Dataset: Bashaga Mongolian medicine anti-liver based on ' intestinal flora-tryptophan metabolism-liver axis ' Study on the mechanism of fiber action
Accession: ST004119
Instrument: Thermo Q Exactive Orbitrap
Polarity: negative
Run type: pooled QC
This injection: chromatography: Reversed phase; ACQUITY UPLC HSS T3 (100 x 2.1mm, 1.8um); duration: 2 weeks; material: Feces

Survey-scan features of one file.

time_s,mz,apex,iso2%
634,329.0280,2.0e5,-
634,435.3479,2.0e5,-
634,520.9098,2.0e5,-
634,609.4727,1.9e5,-
634,427.1792,1.8e5,-
634,209.0660,1.6e5,-
634,237.0614,1.4e5,-
634,136.0253,1.3e5,-
634,178.8424,1.2e5,-
634,134.8880,1.1e5,-
634,471.2633,1.1e5,-
634,195.9053,1.0e5,-
634,134.8991,9.5e4,-
634,216.9441,8.9e4,-
634,293.1761,5.7e4,-
634,427.1640,5.2e4,-
634,421.9420,4.5e4,-
634,331.0252,4.4e4,-
634,102.9555,3.7e4,-
634,265.0566,3.2e4,-
636,497.2943,3.5e5,-
636,195.9968,3.2e5,-
636,353.9544,2.4e5,-
636,285.9669,2.3e5,-
636,301.0331,1.9e5,-
636,176.8425,1.7e5,-
636,356.0471,1.5e5,-
636,333.9383,1.5e5,-
636,263.9851,1.4e5,-
636,328.0522,1.3e5,-
636,543.3338,1.1e5,-
636,328.9039,1.1e5,-
636,265.9507,1.1e5,-
636,509.2884,1.1e5,-
636,180.8393,9.7e4,-
636,115.8857,9.6e4,-
636,705.5296,8.4e4,-
636,359.8630,8.2e4,-
636,331.9731,8.0e4,-
636,378.1505,7.1e4,-
636,303.0302,7.0e4,-
636,343.9256,3.3e4,-
636,275.9378,2.7e4,-
636,471.3479,2.6e4,-
638,467.3276,2.2e5,-
638,115.9152,2.0e5,-
638,115.9150,1.3e5,-
638,134.8885,1.0e5,-
638,523.3059,7.9e4,-
638,178.8392,6.7e4,-
638,587.4309,6.5e4,-
638,555.1352,6.4e4,-
638,202.9283,2.7e4,-
641,505.3746,3.4e5,-
641,469.2571,3.2e5,-
641,399.1841,1.7e5,-
641,134.8987,9.9e4,-
641,985.6089,5.9e4,-
641,462.1414,5.4e4,-
641,323.9092,4.7e4,-
643,433.3324,4.4e5,-
643,547.0710,1.7e5,-
643,412.2893,8.1e4,-
643,593.4697,6.9e4,-
643,469.9127,4.2e4,-
643,537.0423,4.1e4,-
643,257.8564,3.5e4,-
645,267.9279,1.5e5,-
645,115.9149,1.5e5,-
645,184.9151,1.3e5,-
645,197.9625,9.8e4,-
645,212.9103,5.8e4,-
645,171.0190,5.4e4,-
647,445.3686,1.5e5,-
647,238.8353,7.7e4,-
647,214.9529,6.1e4,-
647,611.4284,5.3e4,-
647,302.9570,5.0e4,-
647,306.8232,4.8e4,-
647,545.2934,4.7e4,-
647,340.8993,4.2e4,-
649,591.4629,5.0e5,-
649,566.3541,2.1e5,-
649,613.4443,1.2e5,-
649,370.9444,1.0e5,-
649,491.2836,6.9e4,-
649,676.4397,5.8e4,-
649,418.9155,5.4e4,-
649,266.9847,4.1e4,-
651,367.1580,1.2e5,-
651,116.0241,8.0e4,-
651,291.8756,3.8e4,-
654,313.2385,1.7e5,-
654,367.2642,1.1e5,-
654,116.9237,9.8e4,-
654,285.8414,6.7e4,-
654,325.2748,6.3e4,-
654,635.4492,6.0e4,-
654,271.2281,4.7e4,-
654,200.9541,4.4e4,-
654,357.8895,4.4e4,-
654,378.7536,3.4e4,-
654,393.8433,3.3e4,-
654,224.8030,3.1e4,-
656,316.7788,4.7e4,-
656,403.1794,4.1e4,-
656,191.1070,4.0e4,-
658,324.2544,1.5e5,-
658,323.8131,1.4e5,-
658,199.9110,4.9e4,-
658,587.4677,3.9e4,-
658,455.9223,3.9e4,-
658,698.4215,3.3e4,-
660,222.8403,3.8e5,-
660,284.8411,2.7e5,-
660,146.9205,2.1e5,-
660,762.5725,1.5e5,-
660,314.8786,1.5e5,-
660,408.7908,1.2e5,-
660,350.9282,1.1e5,-
660,223.8405,1.0e5,-
660,295.9227,9.5e4,-
660,387.9345,7.5e4,-
660,397.8135,7.3e4,-
660,219.8717,6.6e4,-
660,779.5621,6.3e4,-
660,314.8349,6.0e4,-
660,493.7689,5.2e4,-
660,199.8043,5.2e4,-
660,352.9055,4.4e4,-
660,203.9039,4.0e4,-
660,297.8883,4.0e4,-
660,464.3458,3.8e4,-
662,380.3171,1.8e5,-
662,269.2122,1.0e5,-
662,204.9239,5.1e4,-
662,426.8012,4.8e4,-
662,292.7788,4.7e4,-
662,220.8458,4.2e4,-
662,239.1286,4.0e4,-
662,341.8239,3.4e4,-
664,368.3168,3.3e5,-
664,401.9254,6.3e4,-
664,218.8519,4.6e4,-
664,280.9752,4.5e4,-
664,174.0011,2.5e4,-
666,118.8984,5.0e5,-
666,152.8855,2.9e5,-
666,119.9457,2.8e5,-
666,120.8954,2.8e5,-
666,380.1612,2.7e5,-
666,490.1514,2.5e5,-
666,691.3872,2.0e5,-
666,321.0436,1.9e5,-
666,137.0233,1.8e5,-
666,346.9970,1.4e5,-
666,279.0094,1.4e5,-
666,134.8515,1.1e5,-
666,195.8101,1.1e5,-
666,363.9874,1.0e5,-
666,151.8886,1.0e5,-
666,157.9698,1.0e5,-
666,147.9619,9.4e4,-
666,222.0016,8.4e4,-
666,689.3710,8.2e4,-
666,134.9347,7.8e4,-
666,207.1019,3.3e4,-
666,321.0070,3.2e4,-
666,425.8771,3.1e4,-
668,513.3196,2.4e5,-
668,399.1842,2.0e5,-
668,483.2421,1.2e5,-
668,202.9056,1.1e5,-
668,259.9503,6.6e4,-
668,282.9407,6.0e4,-
668,235.8435,5.4e4,-
668,149.0094,5.1e4,-
668,520.8829,5.0e4,-
668,169.0147,2.8e4,-
668,100.9245,2.6e4,-
670,428.3167,3.3e5,-
670,286.8838,1.4e5,-
670,202.8566,1.1e5,-
670,121.9428,8.0e4,-
670,621.4725,7.4e4,-
670,244.8485,6.5e4,-
670,227.9061,6.0e4,-
670,376.8530,5.3e4,-
670,183.9160,2.8e4,-
670,332.9321,2.8e4,-
673,106.0398,3.3e5,-
673,145.0505,1.4e5,-
673,197.8073,1.4e5,-
673,115.9535,1.2e5,-
673,516.1663,1.1e5,-
673,130.0399,6.7e4,-
675,165.0183,5.1e5,-
675,117.9239,4.9e5,-
675,118.9256,3.9e5,-
675,102.9307,2.8e5,-
675,499.3099,2.1e5,-
675,116.9236,1.6e5,-
675,295.2277,1.5e5,-
675,115.8854,1.3e5,-
675,180.9721,9.0e4,-
675,115.9125,8.2e4,-
677,394.3324,3.9e5,-
677,133.9224,2.4e5,-
677,523.0707,2.4e5,-
677,134.8992,1.8e5,-
677,367.9180,1.7e5,-
677,328.0521,1.3e5,-
677,130.9278,1.3e5,-
677,310.8417,1.1e5,-
677,435.9055,1.1e5,-
677,160.9345,1.1e5,-
677,374.8795,9.2e4,-
677,452.8964,8.7e4,-
677,329.0281,8.0e4,-
677,193.0862,7.7e4,-
677,339.1995,7.2e4,-
677,297.9652,6.9e4,-
677,369.2103,4.3e4,-
679,153.8675,2.9e5,-
679,199.8503,1.6e5,-
679,125.9276,1.4e5,-
679,220.8216,6.3e4,-
681,218.8760,2.1e5,-
681,169.8329,6.0e4,-
683,216.8798,4.0e5,-
683,521.2578,3.8e5,-
683,138.8889,3.0e5,-
683,134.8881,2.8e5,-
683,494.2579,2.2e5,-
683,249.9967,1.9e5,-
683,459.8573,8.5e4,-
683,136.8619,8.1e4,-
683,245.0024,7.6e4,-
683,220.8725,7.2e4,-
685,325.1842,4.0e5,-
685,126.9038,3.7e5,-
685,589.4472,3.4e5,-
685,525.3257,2.1e5,-
685,379.1562,1.9e5,-
685,497.2940,1.7e5,-
685,115.8863,1.7e5,-
685,148.9691,1.7e5,-
685,549.0864,1.4e5,-
685,509.2936,1.3e5,-
685,194.9051,1.3e5,-
685,301.0329,1.2e5,-
685,582.5096,1.2e5,-
685,613.4443,1.2e5,-
685,465.3197,1.1e5,-
685,102.9365,9.0e4,-
685,270.7782,8.8e4,-
685,571.4361,6.6e4,-
685,153.0043,3.2e4,-
685,196.8524,3.0e4,-
688,134.8886,2.2e5,-
688,137.0093,1.9e5,-
688,176.8424,1.7e5,-
688,356.0472,1.6e5,-
688,400.1476,1.6e5,-
688,645.5408,1.5e5,-
688,178.8428,1.4e5,-
688,216.9440,1.3e5,-
688,152.8855,1.0e5,-
688,137.9656,1.0e5,-
690,115.9238,3.3e5,-
690,423.3478,2.1e5,-
690,573.4522,1.8e5,-
690,134.8638,1.7e5,-
690,218.8244,1.7e5,-
690,264.9446,1.4e5,-
690,115.9524,1.3e5,-
690,128.9273,1.2e5,-
690,180.9995,9.0e4,-
690,495.2784,8.6e4,-
690,227.8300,3.6e4,-
690,507.4419,3.5e4,-
692,479.2835,2.1e5,-
692,248.9215,1.3e5,-
692,202.9282,1.2e5,-
692,607.4931,7.7e4,-
692,268.7790,7.5e4,-
692,557.3151,7.1e4,-
692,158.9381,3.8e4,-
692,219.8246,3.1e4,-
694,115.9155,2.8e5,-
694,177.9076,1.1e5,-
694,145.9177,7.5e4,-
694,134.9206,6.8e4,-
694,144.9179,4.9e4,-
694,314.1677,3.5e4,-
694,149.0094,3.1e4,-
696,106.0397,3.2e5,-
696,371.8612,2.0e5,-
696,456.8389,1.5e5,-
696,186.9105,9.1e4,-
696,299.9307,8.7e4,-
696,180.8412,7.7e4,-
696,183.9334,7.1e4,-
696,245.0025,6.6e4,-
696,204.9312,6.2e4,-
696,552.8972,5.7e4,-
698,236.8166,4.8e5,-
698,396.1459,3.0e5,-
698,115.9240,1.9e5,-
698,244.8483,9.4e4,-
698,411.0939,7.3e4,-
698,479.0809,6.0e4,-
698,408.7907,5.5e4,-
698,115.9063,3.5e4,-
700,481.1237,1.3e5,-
700,155.8645,1.2e5,-
700,284.8412,1.2e5,-
700,237.8167,8.9e4,-
700,566.1008,8.2e4,-
700,480.2865,7.9e4,-
700,315.8788,2.5e4,-
702,253.7936,3.3e5,-
702,593.4783,2.7e5,-
702,255.7906,2.6e5,-
702,198.8636,2.6e5,-
702,519.2417,1.8e5,-
702,202.8566,1.4e5,-
702,596.9649,1.3e5,-
702,654.4574,1.2e5,-
702,517.0566,1.2e5,-
702,541.8162,9.3e4,-
702,254.7937,8.4e4,-
702,495.3150,8.1e4,-
702,594.9672,7.4e4,-
702,199.8043,7.4e4,-
702,257.7879,5.8e4,-
702,567.7679,5.6e4,-
702,410.1615,5.6e4,-
702,256.7908,5.3e4,-
702,479.3198,4.9e4,-
702,238.8353,4.7e4,-
705,235.8196,2.9e5,-
705,232.8250,1.2e5,-
705,365.9024,1.0e5,-
705,614.9525,1.0e5,-
705,485.2826,9.8e4,-
705,679.3505,6.3e4,-
705,604.2173,5.7e4,-
705,467.4104,4.8e4,-
705,676.4393,4.5e4,-
705,651.0771,3.9e4,-
705,261.8389,3.8e4,-
705,175.0252,3.3e4,-
707,220.8216,6.1e4,-
707,130.0399,5.7e4,-
707,397.8134,5.2e4,-
709,397.3321,3.6e5,-
709,906.8517,1.8e5,-
709,904.8538,1.7e5,-
709,908.8493,1.3e5,-
709,200.9539,5.9e4,-
709,802.5667,5.0e4,-
709,485.8340,3.3e4,-
711,423.3480,3.4e5,-
711,106.0398,3.2e5,-
711,369.1735,1.3e5,-
711,134.8989,9.2e4,-
711,120.8955,4.6e4,-
711,441.9334,3.7e4,-
711,356.9562,3.7e4,-
711,134.8519,3.7e4,-
713,366.9399,2.6e5,-
713,523.2728,1.1e5,-
713,449.3634,1.0e5,-
713,368.9369,7.4e4,-
715,527.3046,6.1e4,-
717,558.9243,1.9e5,-
717,118.9256,1.3e5,-
717,159.8858,1.2e5,-
717,223.8720,9.6e4,-
717,224.8031,5.7e4,-
717,136.8617,5.4e4,-
717,471.2790,5.3e4,-
717,403.9027,4.5e4,-
717,232.8807,4.5e4,-
717,232.7927,4.2e4,-
717,123.9009,4.2e4,-
719,247.8988,1.5e5,-
719,243.8861,1.3e5,-
719,525.3254,1.3e5,-
719,560.9207,8.0e4,-
719,146.9587,7.6e4,-
719,244.9032,7.4e4,-
719,163.9073,6.2e4,-
719,888.8581,6.2e4,-
719,161.8836,5.9e4,-
719,200.8855,5.4e4,-
719,245.8816,5.1e4,-
719,343.9206,2.5e4,-
722,221.8741,1.3e5,-
